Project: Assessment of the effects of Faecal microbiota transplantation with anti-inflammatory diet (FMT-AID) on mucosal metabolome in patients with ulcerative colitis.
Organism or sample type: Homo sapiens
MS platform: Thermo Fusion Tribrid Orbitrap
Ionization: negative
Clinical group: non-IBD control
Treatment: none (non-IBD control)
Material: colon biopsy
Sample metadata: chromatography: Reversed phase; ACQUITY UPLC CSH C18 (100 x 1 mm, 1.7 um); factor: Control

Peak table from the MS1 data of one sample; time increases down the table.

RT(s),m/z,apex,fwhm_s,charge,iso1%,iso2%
8,174.934,1.5e4,14,-,-,-
10,136.863,3.9e4,11,-,-,-
14,260.916,5.0e4,21,-,-,-
14,257.857,1.2e4,20,-,-,-
16,91.013,4.3e4,18,-,-,-
16,90.994,3.5e4,21,-,-,-
16,102.933,3.0e4,12,-,-,-
16,174.926,1.8e4,20,-,-,-
16,130.936,1.1e4,20,-,-,-
16,194.906,1.1e4,20,-,-,-
16,165.894,1.1e4,16,-,-,-
16,297.901,9.0e3,16,-,-,-
17,129.936,8.7e4,23,-,-,-
17,311.834,2.2e4,18,-,-,-
17,119.907,2.0e4,16,-,-,-
17,377.844,1.3e4,16,-,-,-
17,116.943,1.3e4,21,-,-,-
17,101.941,1.1e4,16,-,-,-
17,385.868,1.0e4,20,-,-,-
17,266.873,9.5e3,16,-,-,-
19,118.927,5.5e4,23,-,-,-
19,184.916,4.5e4,21,-,-,-
19,163.897,2.8e4,20,-,-,-
19,328.904,2.8e4,20,-,-,-
19,91.013,2.3e4,9,-,-,-
19,424.818,1.8e4,18,-,-,-
19,247.924,1.1e4,21,-,-,-
19,490.817,9.4e3,20,-,-,-
19,262.851,8.9e3,16,-,-,-
19,224.921,8.7e3,20,-,-,-
21,114.934,9.6e4,23,-,-,-
21,91.005,4.2e4,37,-,-,-
21,309.857,3.8e4,18,-,-,-
21,371.901,3.7e4,20,-,-,-
21,356.831,3.0e4,18,-,-,-
21,102.933,2.8e4,11,-,-,-
21,369.861,1.7e4,21,-,-,-
21,329.839,1.6e4,16,-,-,-
21,359.871,1.5e4,25,-,-,-
21,390.875,1.4e4,21,-,-,-
21,421.884,1.4e4,20,-,-,-
21,196.985,1.1e4,20,-,-,-
21,213.888,1.0e4,21,-,-,-
21,443.866,9.5e3,18,-,-,-
21,350.858,9.4e3,12,-,-,-
21,433.872,9.1e3,20,-,-,-
23,241.883,5.9e4,21,-,-,-
23,257.914,5.4e4,23,-,-,-
23,99.926,4.9e4,23,-,-,-
23,307.891,3.7e4,20,-,-,-
23,275.919,3.1e4,25,-,-,-
23,291.865,2.9e4,20,-,-,-
23,209.927,2.5e4,21,-,-,-
23,101.934,2.4e4,19,-,-,-
23,236.927,2.4e4,21,-,-,-
23,311.852,1.4e4,18,-,-,-
23,268.869,1.3e4,20,-,-,-
23,324.859,1.0e4,11,-,-,-
23,427.859,9.2e3,18,-,-,-
24,352.854,7.1e4,18,-,-,-
24,261.851,5.9e4,20,-,-,-
24,353.896,4.8e4,20,-,-,-
24,90.994,4.3e4,21,-,-,-
24,163.941,2.4e4,23,-,-,-
24,145.923,2.1e4,18,-,-,-
24,262.912,2.0e4,23,-,-,-
24,289.886,1.9e4,23,-,-,-
24,154.975,1.7e4,16,-,-,-
24,237.930,1.7e4,23,-,-,-
24,143.935,1.5e4,21,-,-,-
24,161.936,1.5e4,14,-,-,-
24,209.935,1.0e4,20,-,-,-
26,134.895,3.6e4,19,-,-,-
26,159.939,2.9e4,16,-,-,-
26,291.884,2.3e4,25,-,-,-
26,116.931,1.4e4,14,-,-,-
26,116.914,1.4e4,16,-,-,-
26,136.892,1.2e4,20,-,-,-
26,324.882,1.2e4,21,-,-,-
26,337.889,9.3e3,20,-,-,-
26,117.936,8.7e3,23,-,-,-
28,225.897,8.0e4,21,-,-,-
28,275.880,4.0e4,21,-,-,-
28,229.874,3.3e4,21,-,-,-
28,246.887,3.3e4,23,-,-,-
28,116.921,2.9e4,21,-,-,-
28,215.869,2.4e4,23,-,-,-
28,113.926,1.7e4,18,-,-,-
28,277.877,1.5e4,20,-,-,-
28,89.034,1.5e4,12,-,-,-
28,231.871,1.1e4,21,-,-,-
28,98.939,1.1e4,14,-,-,-
30,114.989,7.2e4,9,-,-,-
30,197.902,4.6e4,16,-,-,-
30,264.928,4.3e4,5,-,-,-
30,227.894,2.6e4,19,-,-,-
30,135.902,2.0e4,7,-,-,-
30,176.960,1.9e4,11,-,-,-
31,408.934,1.2e5,9,-,-,-
31,206.973,7.2e4,7,-,-,-
31,102.989,6.4e4,7,-,-,-
33,396.887,1.2e5,5,-,-,-
33,258.918,7.8e4,9,-,-,-
33,173.007,7.7e4,7,-,-,-
33,296.951,6.9e4,5,-,-,-
35,213.086,1.3e5,7,-,-,-
35,157.012,6.9e4,7,-,-,-
35,158.970,5.3e4,7,-,-,-
37,145.098,1.1e5,7,-,-,-
39,164.957,1.3e5,9,-,-,-
40,79.957,1.3e5,9,-,-,-
40,283.081,1.2e5,7,-,-,-
40,125.007,8.6e4,7,-,-,-
40,91.013,3.0e4,56,-,-,-
42,131.035,1.3e5,11,-,-,-
42,353.091,1.2e5,5,-,-,-
42,101.005,1.2e5,7,-,-,-
42,397.115,1.1e5,7,-,-,-
42,178.018,1.0e5,5,-,-,-
42,323.078,9.9e4,9,-,-,-
42,299.104,9.7e4,7,-,-,-
42,251.086,9.5e4,5,-,-,-
42,117.000,9.4e4,5,-,-,-
42,258.075,9.1e4,11,-,-,-
42,209.067,7.0e4,19,-,-,-
42,124.004,5.8e4,7,-,-,-
42,115.021,5.0e4,12,-,-,-
44,159.939,1.2e5,11,-,-,-
44,216.020,1.0e5,7,-,-,-
44,275.055,9.9e4,9,-,-,-
44,123.985,9.1e4,7,-,-,-
44,261.023,8.7e4,7,-,-,-
44,194.985,8.2e4,5,-,-,-
44,237.996,8.1e4,7,-,-,-
44,216.028,7.0e4,7,-,-,-
44,193.989,7.0e4,12,-,-,-
44,149.045,6.4e4,16,-,-,-
44,161.936,6.2e4,9,-,-,-
46,85.029,1.2e5,16,-,-,-
46,322.044,1.1e5,11,-,-,-
46,96.987,1.0e5,17,-,-,-
46,175.042,9.0e4,5,-,-,-
46,341.109,7.1e4,9,-,-,-
46,161.026,6.7e4,9,-,-,-
46,83.014,4.3e4,12,-,-,-
47,301.044,1.2e5,5,-,-,-
47,163.025,1.2e5,12,-,-,-
47,187.019,1.2e5,7,-,-,-
47,302.065,9.6e4,7,-,-,-
47,326.046,7.1e4,7,-,-,-
47,220.083,6.9e4,9,-,-,-
47,317.110,6.8e4,7,-,-,-
47,320.110,6.5e4,7,-,-,-
47,430.120,6.4e4,5,-,-,-
47,293.028,6.4e4,12,-,-,-
47,305.030,6.1e4,10,-,-,-
47,233.007,5.1e4,9,-,-,-
47,412.110,4.6e4,5,-,-,-
47,304.034,4.3e4,16,-,-,-
47,347.121,4.0e4,9,-,-,-
47,303.049,3.8e4,7,-,-,-
47,274.041,3.0e4,16,-,-,-
49,296.983,1.2e5,10,-,-,-
49,300.909,1.1e5,7,-,-,-
49,99.009,1.1e5,17,-,-,-
49,368.059,9.3e4,7,-,-,-
49,397.890,7.9e4,7,-,-,-
49,388.076,7.5e4,10,-,-,-
49,358.066,7.3e4,9,-,-,-
49,202.932,6.7e4,7,-,-,-
49,194.951,6.7e4,19,-,-,-
49,219.947,5.8e4,10,-,-,-
49,382.891,4.4e4,10,-,-,-
49,313.997,3.6e4,7,-,-,-
49,161.009,3.2e4,9,-,-,-
51,496.863,9.1e4,12,-,-,-
51,372.082,8.5e4,9,-,-,-
51,194.977,6.9e4,9,-,-,-
51,247.094,6.7e4,9,-,-,-
51,174.840,4.8e4,7,-,-,-
51,418.113,4.6e4,9,-,-,-
51,364.048,4.4e4,7,-,-,-
51,80.983,3.1e4,28,-,-,-
51,345.071,2.8e4,10,-,-,-
53,419.068,1.1e5,10,-,-,-
53,351.070,1.1e5,7,-,-,-
53,401.058,1.1e5,10,-,-,-
53,344.076,1.0e5,16,-,-,-
53,539.139,9.7e4,7,-,-,-
53,699.116,9.6e4,5,-,-,-
53,194.952,9.0e4,14,-,-,-
53,365.049,8.5e4,12,-,-,-
53,178.940,7.1e4,12,-,-,-
53,383.047,7.1e4,9,-,-,-
53,169.834,7.0e4,12,-,-,-
53,161.063,6.9e4,19,-,-,-
53,369.104,6.9e4,7,-,-,-
53,621.035,6.4e4,7,-,-,-
53,187.001,6.2e4,9,-,-,-
53,194.917,6.2e4,9,-,-,-
53,480.113,5.9e4,9,-,-,-
53,719.013,5.9e4,7,-,-,-
53,390.081,5.3e4,19,-,-,-
53,261.073,4.8e4,12,-,-,-
53,500.126,4.7e4,10,-,-,-
53,245.007,4.7e4,9,-,-,-
53,467.081,3.6e4,9,-,-,-
53,292.933,3.6e4,10,-,-,-
53,346.073,3.6e4,19,-,-,-
53,177.040,3.5e4,14,-,-,-
53,176.941,3.4e4,12,-,-,-
53,176.931,3.2e4,9,-,-,-
53,80.966,2.8e4,23,-,-,-
53,518.137,2.7e4,9,-,-,-
53,194.955,2.2e4,7,-,-,-
53,172.986,2.0e4,9,-,-,-
54,510.859,1.1e5,9,-,-,-
54,427.054,1.0e5,9,1,25,-
54,253.050,1.0e5,19,-,-,-
54,488.878,9.0e4,7,-,-,-
54,409.043,8.9e4,7,-,-,-
54,371.015,7.9e4,14,-,-,-
54,386.974,7.5e4,10,-,-,-
54,318.095,7.0e4,9,-,-,-
54,343.020,6.8e4,14,-,-,-
54,137.892,6.5e4,17,-,-,-
54,158.925,6.5e4,14,-,-,-
54,398.026,6.4e4,14,-,-,-
54,167.837,6.1e4,19,-,-,-
54,454.977,6.0e4,10,-,-,-
54,602.030,5.8e4,9,-,-,-
54,152.002,5.3e4,14,-,-,-
54,443.812,5.0e4,12,-,-,-
54,181.900,5.0e4,7,-,-,-
54,639.766,4.7e4,9,-,-,-
54,541.789,4.7e4,9,-,-,-
54,348.105,4.7e4,7,-,-,-
54,154.975,4.6e4,53,-,-,-
54,436.966,4.4e4,10,-,-,-
54,428.848,4.0e4,10,-,-,-
54,608.837,3.7e4,7,-,-,-
54,261.002,3.4e4,9,-,-,-
54,394.960,3.3e4,9,-,-,-
54,526.824,3.2e4,9,-,-,-
54,406.067,3.1e4,10,-,-,-
54,383.809,3.1e4,21,-,-,-
54,369.000,2.7e4,28,-,-,-
54,198.893,2.5e4,9,-,-,-
54,431.036,2.0e4,7,-,-,-
54,138.890,1.8e4,9,-,-,-
54,375.116,1.7e4,9,-,-,-
54,199.969,1.7e4,12,-,-,-
54,326.989,1.5e4,9,-,-,-
56,381.812,1.1e5,10,-,-,-
56,294.999,9.9e4,26,-,-,-
56,260.934,9.8e4,9,-,-,-
56,132.900,9.5e4,12,-,-,-
56,197.895,8.8e4,12,-,-,-
56,208.962,8.1e4,23,-,-,-
56,396.888,8.1e4,14,-,-,-
56,290.088,7.9e4,14,-,-,-
56,326.065,7.0e4,16,-,-,-
56,118.948,6.8e4,14,-,-,-
56,110.976,6.7e4,9,-,-,-
56,374.906,6.3e4,9,-,-,-
56,159.965,5.5e4,28,-,-,-
56,250.973,5.5e4,26,-,-,-
56,319.812,5.4e4,39,-,-,-
56,132.923,4.5e4,10,-,-,-
56,486.042,4.4e4,9,-,-,-
56,124.991,4.3e4,10,-,-,-
56,98.956,3.7e4,14,-,-,-
56,330.871,3.2e4,25,-,-,-
56,394.992,2.7e4,21,-,-,-
56,303.817,2.6e4,23,-,-,-
56,294.872,2.0e4,12,-,-,-
56,145.924,1.8e4,7,-,-,-
56,372.070,1.7e4,12,-,-,-
58,134.897,3.6e4,12,-,-,-
58,143.970,3.0e4,21,-,-,-
58,365.817,3.0e4,23,-,-,-
58,116.921,1.9e4,7,-,-,-
58,305.814,1.7e4,7,-,-,-
60,257.811,1.3e5,44,-,-,-
60,300.049,9.7e4,37,-,-,-
60,133.018,9.5e4,9,-,-,-
60,214.996,9.4e4,7,-,-,-
60,159.011,9.4e4,7,-,-,-
60,350.950,8.7e4,7,-,-,-
60,232.940,6.1e4,12,-,-,-
60,328.968,5.0e4,9,-,-,-
60,190.973,4.5e4,32,-,-,-
60,261.805,4.3e4,44,-,-,-
60,442.120,3.5e4,7,-,-,-
60,381.880,3.2e4,10,-,-,-
60,393.044,2.6e4,12,-,-,-
60,175.036,2.2e4,7,-,-,-
60,78.919,2.2e4,32,-,-,-
60,198.025,1.6e4,33,-,-,-
61,257.879,1.2e5,12,-,-,-
61,402.092,1.1e5,9,-,-,-
61,244.023,9.2e4,7,-,-,-
61,259.876,7.9e4,12,-,-,-
61,747.198,7.5e4,7,-,-,-
61,711.221,7.4e4,7,-,-,-
61,665.215,6.7e4,7,-,-,-
61,221.903,6.6e4,14,-,-,-
61,429.103,5.4e4,9,-,-,-
61,293.856,4.2e4,11,-,-,-
61,343.052,3.8e4,10,-,-,-
61,223.900,2.3e4,12,-,-,-
63,482.102,1.1e5,5,-,-,-
63,362.121,1.0e5,7,-,-,-
63,331.126,1.0e5,9,-,-,-
63,345.142,1.0e5,5,-,-,-
63,373.066,9.7e4,7,-,-,-
63,116.035,9.5e4,25,-,-,-
63,132.998,8.1e4,11,-,-,-
63,430.087,7.4e4,7,-,-,-
63,403.147,6.1e4,7,-,-,-
63,389.132,6.0e4,9,-,-,-
63,290.011,5.8e4,14,-,-,-
63,361.137,5.2e4,10,-,-,-
63,229.083,5.2e4,10,-,-,-
63,171.078,3.8e4,10,-,-,-
63,460.098,3.4e4,7,-,-,-
63,459.114,3.2e4,14,-,-,-
63,133.027,2.3e4,10,-,-,-
63,74.025,1.8e4,16,-,-,-
63,104.035,1.5e4,28,-,-,-
63,280.993,1.4e4,10,-,-,-
65,376.101,8.6e4,10,-,-,-
65,386.097,5.7e4,7,-,-,-
65,581.149,4.2e4,7,-,-,-
65,359.157,3.2e4,5,-,-,-
65,386.086,2.2e4,7,-,-,-
67,448.086,3.6e4,12,-,-,-
67,90.994,2.2e4,26,-,-,-
67,298.963,1.2e4,32,-,-,-
68,223.832,5.3e4,30,-,-,-
68,321.809,3.9e4,26,-,-,-
68,268.870,3.8e4,32,-,-,-
68,300.040,3.0e4,37,-,-,-
68,294.029,1.9e4,19,-,-,-
68,298.018,1.8e4,19,-,-,-
68,282.999,1.6e4,18,-,-,-
70,155.866,1.1e5,26,-,-,-
70,298.911,8.5e4,21,-,-,-
70,200.934,8.4e4,21,-,-,-
70,252.905,5.2e4,32,-,-,-
70,96.980,4.1e4,19,-,-,-
70,611.145,2.5e4,9,-,-,-
70,434.864,2.2e4,21,-,-,-
70,154.869,2.2e4,30,-,-,-
70,80.976,2.0e4,14,-,-,-
70,194.987,2.0e4,21,-,-,-
70,286.843,1.6e4,25,-,-,-
70,211.049,1.6e4,7,-,-,-
70,182.923,1.5e4,18,-,-,-
70,184.986,1.5e4,42,-,-,-
70,270.867,1.4e4,26,-,-,-
70,156.866,1.3e4,21,-,-,-
70,284.843,1.3e4,26,-,-,-
70,305.814,1.0e4,9,-,-,-
72,221.834,9.2e4,39,-,-,-
72,250.952,2.3e4,9,-,-,-
72,172.843,1.8e4,19,-,-,-
72,320.893,1.5e4,21,-,-,-
72,151.022,1.5e4,9,-,-,-
72,188.950,1.2e4,11,-,-,-
72,140.930,1.2e4,14,-,-,-
72,224.843,1.2e4,21,-,-,-
74,233.008,8.1e4,11,-,-,-
74,152.023,3.7e4,12,-,-,-
74,270.985,3.4e4,11,-,-,-
74,318.997,1.9e4,34,-,-,-
74,195.816,1.8e4,16,-,-,-
74,189.000,1.7e4,9,-,-,-
74,206.870,1.7e4,32,-,-,-
74,281.020,1.6e4,25,-,-,-
74,136.918,1.6e4,32,-,-,-
74,192.988,1.5e4,12,-,-,-
74,173.026,1.5e4,23,-,-,-
74,266.989,1.3e4,27,-,-,-
74,88.801,1.3e4,9,-,-,-
74,89.248,1.2e4,7,-,-,-
74,239.821,1.2e4,12,-,-,-
74,428.058,1.1e4,14,-,-,-
74,252.875,9.2e3,12,-,-,-
75,114.024,8.9e4,19,-,-,-
75,125.001,8.1e4,21,-,-,-
75,89.026,8.1e4,19,-,-,-
75,89.016,5.2e4,7,-,-,-
75,231.968,4.3e4,12,-,-,-
75,160.030,4.1e4,19,-,-,-
75,243.968,2.9e4,19,-,-,-
75,126.998,2.9e4,19,-,-,-
75,188.005,2.6e4,32,-,-,-
75,197.813,2.5e4,23,-,-,-
75,197.813,2.2e4,28,-,-,-
